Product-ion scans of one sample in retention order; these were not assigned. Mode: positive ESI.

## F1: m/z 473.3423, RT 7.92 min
<mz>471.3434 470.3524 313.2944 312.2967 311.2942 267.2632 225.1831 221.1373 177.1148 134.0872 133.0858 131.0683 93.0743 89.0584</mz>
<abundance>9 14 4 22 100 4 3 6 11 3 21 3 3 21</abundance>

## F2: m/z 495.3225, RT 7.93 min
<mz>495.3231 493.3556 312.2972 311.2936 270.3315 267.2695 221.1335 177.1124 175.0949 155.0092 134.0833 133.0869 98.9849 89.0592</mz>
<abundance>94 6 24 100 5 6 6 15 7 6 5 18 7 12</abundance>

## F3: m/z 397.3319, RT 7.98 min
<mz>397.3268 395.3647 395.3336 379.0597 280.2972 230.2255 228.1338 207.1266 171.1146 161.0417 145.0988 134.0885 107.0897 97.1013</mz>
<abundance>100 6 14 7 6 6 5 6 6 7 5 8 6 5</abundance>

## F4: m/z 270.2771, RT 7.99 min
<mz>270.2796 266.9370 186.1874 107.0886 95.0844</mz>
<abundance>100 3 3 5 4</abundance>

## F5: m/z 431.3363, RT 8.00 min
<mz>429.3615 429.3276 411.3275 312.3007 311.2936 267.2778 197.0120 166.0873 166.0517 165.0937 163.1469 133.0992 121.0632 120.0802</mz>
<abundance>6 4 4 15 100 5 5 20 6 8 4 5 4 17</abundance>

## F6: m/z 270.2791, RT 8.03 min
<mz>270.2819 268.2702 153.1655 97.1017 85.1018</mz>
<abundance>100 3 4 7 6</abundance>

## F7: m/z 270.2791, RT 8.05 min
<mz>270.2761 253.2731 201.1601 145.0148 97.1036 85.0975 83.0873</mz>
<abundance>100 11 7 7 7 12 9</abundance>

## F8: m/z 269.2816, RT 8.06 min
<mz>208.0687 198.1787 133.1031 112.1203 97.0992 96.0903 85.1002</mz>
<abundance>32 35 43 42 55 23 100</abundance>

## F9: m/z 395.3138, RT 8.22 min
<mz>395.3108 393.3241 375.3120 347.3175 323.1990 299.2784 208.1181 137.0650 135.1186 133.0923 132.1326 95.0846 83.0829 81.0689</mz>
<abundance>100 12 3 4 3 3 3 6 3 3 3 3 6 3</abundance>

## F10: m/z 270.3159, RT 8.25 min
<mz>270.3171 268.2289 268.1541 267.2579 252.2677 249.7342 217.2073 157.1001 119.0822</mz>
<abundance>100 2 3 2 4 3 2 2 2</abundance>

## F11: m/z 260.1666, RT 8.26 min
<mz>260.1643 240.2764 190.0781 189.0783 188.0711 176.0662 175.0640 174.0545 148.0700 147.0694 146.0614 134.0580 130.0587 119.0882</mz>
<abundance>100 2 1 2 3 4 18 2 1 2 4 1 1 1</abundance>

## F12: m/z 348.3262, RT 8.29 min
<mz>348.3278 346.3507 346.3062 285.2804 279.2039 276.2607 194.1509 177.1250 171.1149 169.1015 168.1308 156.0907 112.0761 86.0969</mz>
<abundance>100 4 2 3 4 11 4 3 3 3 4 4 3 5</abundance>

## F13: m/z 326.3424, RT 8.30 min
<mz>326.3446 324.3137 324.2699 303.2836 286.3117 284.2917 159.1203 156.0804 147.0857 142.1129 127.0346 116.1151 111.1190 87.0459</mz>
<abundance>100 6 8 4 7 4 9 7 10 4 4 8 5 4</abundance>

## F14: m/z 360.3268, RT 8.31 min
<mz>360.3278 358.3538 280.7411 271.2382 260.0646 208.1811 193.1226 178.0759 177.1595 164.1037 150.1309 145.1010 138.0560 93.0650</mz>
<abundance>100 4 4 4 3 5 3 3 3 3 4 4 5 3</abundance>

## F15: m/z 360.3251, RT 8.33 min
<mz>360.3298 358.3589 358.2870 333.2263 294.7978 291.8853 283.2415 249.1339 248.1753 220.1698 192.1379 187.1531 165.1144 98.0593</mz>
<abundance>100 12 5 4 4 4 6 3 4 7 5 5 4 3</abundance>

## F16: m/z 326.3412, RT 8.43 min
<mz>326.3439 324.3286 287.3175 285.2970 284.2959 282.3145 266.2955 186.2188 160.0545 135.1153 133.0826 123.1221 117.0887 84.0785</mz>
<abundance>100 10 2 10 48 2 2 3 3 2 4 3 2 2</abundance>

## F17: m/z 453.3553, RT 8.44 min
<mz>453.3541 451.4191 451.3707 438.4328 434.4037 364.7644 238.2472 228.2253 213.1573 187.0423 139.0798 133.0994 98.9825 95.0833</mz>
<abundance>100 14 23 13 9 7 10 8 7 9 9 12 13 10</abundance>

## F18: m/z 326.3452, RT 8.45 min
<mz>324.3233 308.7501 287.3064 286.2998 285.2985 284.2948 266.2864 197.2355 193.8586 176.9546 155.0129 147.1185 89.0596 83.0854</mz>
<abundance>5 2 2 2 22 100 2 1 2 1 1 2 2 1</abundance>

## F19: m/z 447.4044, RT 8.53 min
<mz>447.4065 445.3780 445.3366 445.2370 427.3636 313.3036 311.2963 195.1234 177.1108 144.0813 133.0848 107.0712 89.0587 85.1014</mz>
<abundance>100 10 11 12 10 7 18 95 24 7 28 10 40 12</abundance>

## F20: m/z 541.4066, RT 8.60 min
<mz>541.4069 539.4543 539.4153 539.3759 538.3876 526.4235 522.4696 312.2971 311.2966 283.2796 263.2572 165.0892 158.1178 142.0280</mz>
<abundance>100 3 2 2 4 2 2 3 4 3 2 4 2 4</abundance>

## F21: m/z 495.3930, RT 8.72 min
<mz>493.3454 457.3466 437.3658 436.3693 435.3601 300.1222 285.1861 268.1723 267.1732 267.1388 133.0870 116.9932 98.9835 85.1005</mz>
<abundance>1 2 1 6 23 1 2 2 22 2 2 9 100 2</abundance>

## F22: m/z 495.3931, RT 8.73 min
<mz>495.3879 457.3456 436.3595 435.3595 383.3721 285.1785 268.1753 267.1717 155.0069 116.9957 109.1013 98.9836 98.9623 80.9737</mz>
<abundance>3 4 5 27 2 2 2 22 2 12 2 100 2 2</abundance>

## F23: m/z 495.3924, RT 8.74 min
<mz>457.3392 436.3620 435.3619 268.1780 267.1727 173.1316 155.0100 117.0703 116.9965 98.9839 85.1011 80.9727</mz>
<abundance>3 3 15 3 18 1 1 1 3 100 1 1</abundance>

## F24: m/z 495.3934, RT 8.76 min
<mz>493.3911 493.3582 493.2256 457.3380 436.3613 435.3573 382.3709 268.1731 267.1720 234.2241 116.9934 100.9873 98.9836 85.1006</mz>
<abundance>2 2 1 4 6 22 1 2 19 1 4 1 100 1</abundance>

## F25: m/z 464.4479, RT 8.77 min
<mz>464.4469 462.3412 446.4346 407.3301 341.2836 340.3322 339.3237 282.2807 265.2710 264.2672 238.0676 236.2397 177.1320 163.1121</mz>
<abundance>51 7 8 7 12 12 17 14 18 100 7 19 9 7</abundance>

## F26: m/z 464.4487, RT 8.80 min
<mz>464.4458 462.4071 421.3571 321.2588 266.2783 265.2717 264.2682 242.2799 236.2406 212.1423 190.1689 129.9431 126.0197 98.9836</mz>
<abundance>49 9 8 7 9 30 100 7 7 7 10 7 8 18</abundance>

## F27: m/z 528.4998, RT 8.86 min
<mz>528.5031 526.4343 525.6096 512.4963 511.4900 510.4905 508.4666 492.4830 256.2626 238.2497 184.1178 135.1143 117.0923 95.0882</mz>
<abundance>100 20 14 14 14 68 8 14 46 15 7 14 18 8</abundance>

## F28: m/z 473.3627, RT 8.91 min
<mz>473.3608 471.3275 435.3574 427.3080 330.3052 267.1730 246.1478 245.1540 185.0944 162.1027 161.0949 144.0887 116.9958 98.9836</mz>
<abundance>22 10 15 3 2 14 3 19 2 2 2 2 10 100</abundance>

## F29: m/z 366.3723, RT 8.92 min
<mz>349.3409 296.2966 266.3028 255.1441 254.2427 239.1146 237.1564 225.1680 221.1366 200.1967 173.1289 135.1180 97.0638 81.0687</mz>
<abundance>99 53 53 45 49 43 47 80 46 55 46 50 47 100</abundance>

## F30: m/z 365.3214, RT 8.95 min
<mz>365.3202 297.2981 227.1873 225.1614 212.1557 191.1848 183.1176 182.1211 135.1158 129.0706 100.0424 87.0344 84.0820 77.0380</mz>
<abundance>100 8 8 11 10 11 10 11 10 8 7 9 8 8</abundance>

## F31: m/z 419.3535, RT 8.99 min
<mz>419.3479 417.3904 417.3289 417.2586 231.2078 205.1947 153.0551 145.0942 144.0838 125.0606 123.1167 107.0867 105.0686 98.9837</mz>
<abundance>100 5 8 4 5 8 84 5 4 6 5 6 9 12</abundance>

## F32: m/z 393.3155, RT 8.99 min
<mz>393.3172 391.3712 391.3105 378.2922 336.2794 269.1853 268.1819 251.1780 209.1301 187.1232 183.0840 180.0952 178.0807 132.0895</mz>
<abundance>100 9 5 5 5 6 35 7 15 6 5 6 5 5</abundance>

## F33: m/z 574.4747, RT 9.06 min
<mz>574.4733 557.4669 556.4641 447.3597 419.3313 204.1519 175.1331 171.1164 157.1017 147.1161 145.1023 133.1009 109.1008 81.0679</mz>
<abundance>100 23 21 25 24 18 20 20 19 22 25 20 18 19</abundance>

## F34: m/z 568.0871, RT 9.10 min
<mz>566.5730 566.5082 565.5681 327.3370 311.3113 310.3095 309.3221 299.3040 283.2814 282.2804 281.2965 233.1733 175.1311 117.0910</mz>
<abundance>22 9 94 21 29 96 11 16 26 100 11 17 35 29</abundance>

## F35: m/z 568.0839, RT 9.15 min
<mz>566.5757 565.5665 327.3390 311.3145 310.3098 309.3282 299.3045 283.2817 282.2775 281.2962 233.1765 175.1311 133.0997 117.0892</mz>
<abundance>42 97 32 27 91 17 21 24 100 21 15 52 10 43</abundance>

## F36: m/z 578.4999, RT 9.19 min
<mz>578.4947 561.4688 369.3593 368.3603 367.3569 282.2811 233.1756 177.1090 175.1310 119.0844 117.0909 99.0789 81.0708 81.0298</mz>
<abundance>5 10 6 27 100 3 3 3 4 3 11 3 3 3</abundance>

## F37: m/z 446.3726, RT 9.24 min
<mz>446.3717 429.3696 428.3674 399.2435 307.3000 217.1179 204.1119 203.1077 179.0681 176.0853 175.0730 165.0907 164.0826 139.0774</mz>
<abundance>39 24 100 9 14 12 9 21 9 18 16 28 12 10</abundance>

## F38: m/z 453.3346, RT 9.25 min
<mz>453.3321 451.4069 451.3771 436.3659 436.2982 435.3653 289.1545 267.1707 260.2394 187.0359 147.1217 104.0719 98.9833 81.0659</mz>
<abundance>100 11 12 5 4 7 6 13 4 35 5 5 34 4</abundance>

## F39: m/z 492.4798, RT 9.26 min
<mz>492.4743 453.3362 435.3599 367.3568 342.1829 268.1862 267.1696 264.2695 236.2412 187.0382 165.0891 116.9930 98.9837 85.1008</mz>
<abundance>4 4 18 4 2 3 12 6 6 4 6 8 100 2</abundance>

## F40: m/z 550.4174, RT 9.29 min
<mz>550.4142 534.4958 489.3911 458.3518 196.1239 183.1136 169.1007 157.1008 155.0887 145.1011 133.1003 131.0842 121.0998 114.0899</mz>
<abundance>100 20 21 18 16 22 13 25 13 15 25 16 17 15</abundance>

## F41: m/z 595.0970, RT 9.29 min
<mz>592.4650 545.3654 335.2419 310.3084 291.2159 264.2721 233.1754 197.1133 186.1270 175.1334 117.0892 115.0793 101.0923 79.0538</mz>
<abundance>16 17 14 13 14 27 21 14 38 90 100 21 14 18</abundance>

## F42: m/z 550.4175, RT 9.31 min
<mz>550.4177 459.3565 458.3593 211.1489 209.1312 207.1161 173.1313 171.1155 157.0998 145.1004 133.1019 131.0845 119.0860 81.0685</mz>
<abundance>100 17 21 16 16 14 27 14 19 17 23 16 16 16</abundance>

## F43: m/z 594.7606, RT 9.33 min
<mz>592.4170 576.5610 407.2990 310.3139 291.2128 270.7138 264.2709 255.1569 233.1758 186.1246 175.1346 171.1176 165.0902 117.0901</mz>
<abundance>22 21 17 29 21 17 21 17 41 44 55 22 34 100</abundance>

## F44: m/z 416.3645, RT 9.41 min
<mz>416.3647 414.3728 205.1238 192.1091 191.1060 177.0915 173.0956 164.0816 163.0774 152.0797 151.0748 150.0674 123.0802 122.0732</mz>
<abundance>100 2 2 1 11 2 1 3 1 9 46 8 2 2</abundance>

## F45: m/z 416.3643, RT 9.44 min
<mz>416.3649 414.3799 205.1230 192.1093 191.1057 177.0914 176.0875 152.0824 151.0752 150.0674 138.0702 135.0777 123.0794 122.0725</mz>
<abundance>100 3 3 2 13 4 1 6 50 10 1 1 2 2</abundance>

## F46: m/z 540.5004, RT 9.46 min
<mz>540.4971 537.5781 525.5076 524.5035 506.4969 481.4827 480.4775 272.2582 271.2847 270.2774 253.2710 252.2679 240.2691 81.0694</mz>
<abundance>13 11 23 100 8 8 17 9 8 37 8 32 9 7</abundance>

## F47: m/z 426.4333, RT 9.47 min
<mz>426.4286 424.3624 385.3455 376.4070 205.1226 191.1102 173.1302 168.0772 165.0893 163.1107 149.0996 135.1183 97.0998 95.0844</mz>
<abundance>67 100 53 14 32 23 18 14 89 15 14 17 17 13</abundance>

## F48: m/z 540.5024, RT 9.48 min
<mz>540.4964 537.5737 525.5063 524.5032 522.4898 506.4909 481.4846 480.4774 282.2805 272.2609 271.2841 270.2803 253.2743 252.2700</mz>
<abundance>16 20 20 100 14 11 11 14 11 10 8 61 9 34</abundance>

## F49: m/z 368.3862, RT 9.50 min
<mz>368.3856 366.3428 354.3041 332.2397 331.2636 309.2302 289.1322 199.1259 187.1197 183.1055 144.0955 138.1257 135.0851 114.0903</mz>
<abundance>100 10 8 7 7 10 7 5 7 7 6 7 9 8</abundance>

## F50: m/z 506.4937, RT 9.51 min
<mz>506.4966 503.4675 503.2871 488.4746 458.2996 324.3381 309.2400 282.2784 265.2720 264.2672 253.2685 252.2701 174.1424 89.0591</mz>
<abundance>81 17 17 9 7 8 7 41 36 100 6 9 7 12</abundance>

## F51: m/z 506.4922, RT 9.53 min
<mz>506.4874 504.4630 504.2888 503.4673 503.2877 465.3868 282.2830 264.2675 254.2461 253.2622 252.2695 205.1566 159.1199 89.0625</mz>
<abundance>61 10 24 14 38 10 26 100 10 16 13 11 9 17</abundance>

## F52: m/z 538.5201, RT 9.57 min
<mz>538.5229 536.6202 536.5859 521.5133 520.5067 518.4876 480.4697 339.3062 310.3103 282.2805 264.2652 262.2535 256.2602 238.2554</mz>
<abundance>70 14 16 35 100 31 13 15 26 12 14 45 38 25</abundance>

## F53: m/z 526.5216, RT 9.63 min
<mz>526.5201 524.5053 523.5955 509.5121 508.5083 507.4858 506.4845 270.2808 264.2680 257.2647 256.2657 252.2715 250.2541 242.2469</mz>
<abundance>100 7 12 28 73 8 9 35 11 8 7 17 12 8</abundance>

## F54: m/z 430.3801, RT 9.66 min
<mz>430.3798 428.3898 369.3490 289.2148 233.1533 219.1372 205.1216 191.1033 177.0898 166.0954 165.0911 164.0817 163.1123 137.0947</mz>
<abundance>73 11 5 5 5 5 9 9 9 9 100 17 8 6</abundance>

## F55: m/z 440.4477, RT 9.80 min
<mz>440.4454 438.3751 438.2468 423.3438 332.3380 220.2104 203.1259 132.0932 109.0997 100.9723 98.9820 87.0424 83.0828 81.0695</mz>
<abundance>100 13 12 8 8 9 15 13 10 12 24 30 9 19</abundance>

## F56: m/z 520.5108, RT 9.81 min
<mz>518.3636 517.3309 512.9797 503.4926 502.4890 502.4720 500.3875 282.2783 272.2658 265.2639 264.2685 256.2628 252.2661 83.0846</mz>
<abundance>9 9 6 10 7 6 7 23 10 8 100 13 19 6</abundance>

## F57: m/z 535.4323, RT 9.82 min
<mz>535.4360 520.5082 282.2787 281.2410 265.2634 264.2678 252.2692 250.2480 189.1633 177.1643 151.1514 123.1159 121.1030 119.0858</mz>
<abundance>9 39 16 6 10 100 7 6 5 8 6 22 6 13</abundance>

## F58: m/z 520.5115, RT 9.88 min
<mz>520.5084 517.3147 502.6022 502.5278 495.8014 282.2780 266.2885 265.2723 264.2704 252.2766 236.2462 211.2087 203.1423 92.0768</mz>
<abundance>44 6 10 12 7 29 7 44 100 10 12 8 7 14</abundance>

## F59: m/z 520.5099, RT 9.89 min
<mz>520.5046 502.4900 299.0264 282.2807 270.2750 265.2764 264.2694 263.9166 256.2690 253.2853 252.2698 131.0918 115.1106 96.0822</mz>
<abundance>57 7 5 12 6 26 100 7 6 6 20 6 5 5</abundance>

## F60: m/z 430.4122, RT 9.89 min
<mz>428.3638 398.3888 397.3823 303.2320 301.9590 261.2574 259.2432 235.1843 233.2272 202.1745 179.1753 177.0897 89.0586 75.0419</mz>
<abundance>60 48 100 50 46 88 56 44 46 44 48 46 46 56</abundance>

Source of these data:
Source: Homo sapiens
MS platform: maXis
Study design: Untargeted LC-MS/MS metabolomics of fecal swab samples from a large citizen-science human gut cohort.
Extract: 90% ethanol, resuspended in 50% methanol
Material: feces
Study: AmericanGut3K dataset
MassIVE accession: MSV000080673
